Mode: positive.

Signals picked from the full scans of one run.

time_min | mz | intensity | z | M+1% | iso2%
8.68 | 550.628 | 6.4e3 | 1 | 37 | -
8.69 | 217.104 | 5.5e3 | - | - | -
8.69 | 354.280 | 3.1e3 | - | - | -
8.70 | 788.602 | 3.0e3 | - | - | -
8.73 | 217.107 | 5.1e3 | - | - | -
8.76 | 321.314 | 1.2e4 | 1 | 22 | -
8.76 | 236.073 | 3.5e3 | - | - | -
8.77 | 217.104 | 4.7e3 | - | - | -
8.78 | 166.106 | 4.5e3 | - | - | -
8.81 | 166.103 | 4.7e3 | - | - | -
8.84 | 312.326 | 8.0e3 | 1 | 23 | -
8.85 | 217.104 | 4.7e3 | - | - | -
8.87 | 441.297 | 3.0e3 | 1 | 28 | -
8.91 | 560.502 | 3.8e3 | 1 | 38 | 9
8.91 | 520.509 | 9.7e3 | 1 | 40 | 8
8.92 | 236.070 | 2.7e3 | - | - | -
8.93 | 217.104 | 4.7e3 | - | - | -
9.00 | 212.064 | 1.2e4 | - | - | -
9.00 | 312.326 | 1.0e4 | - | - | -
9.00 | 310.314 | 8.2e3 | - | - | -
9.00 | 393.213 | 7.3e3 | - | - | -
9.00 | 316.934 | 7.0e3 | - | - | -
9.00 | 132.055 | 3.8e3 | - | - | -
9.00 | 382.315 | 3.8e3 | - | - | -
9.00 | 133.064 | 2.8e3 | - | - | -
9.01 | 236.073 | 3.1e3 | - | - | -
9.02 | 149.931 | 1.4e4 | - | - | -
9.02 | 787.600 | 4.0e3 | 1 | 33 | -
9.02 | 147.931 | 1.4e4 | - | - | -
9.17 | 166.106 | 3.7e3 | - | - | -
9.28 | 625.390 | 2.7e3 | 1 | 42 | -
9.30 | 166.102 | 4.3e3 | - | - | -
9.33 | 229.139 | 5.1e3 | - | - | -
9.45 | 229.142 | 5.4e3 | - | - | -
9.45 | 236.070 | 3.0e3 | - | - | -
9.49 | 217.107 | 6.9e3 | - | - | -
9.50 | 209.203 | 2.0e4 | - | - | -
9.50 | 316.933 | 7.6e3 | - | - | -
9.50 | 141.000 | 6.1e3 | - | - | -
9.50 | 280.098 | 5.2e3 | - | - | -
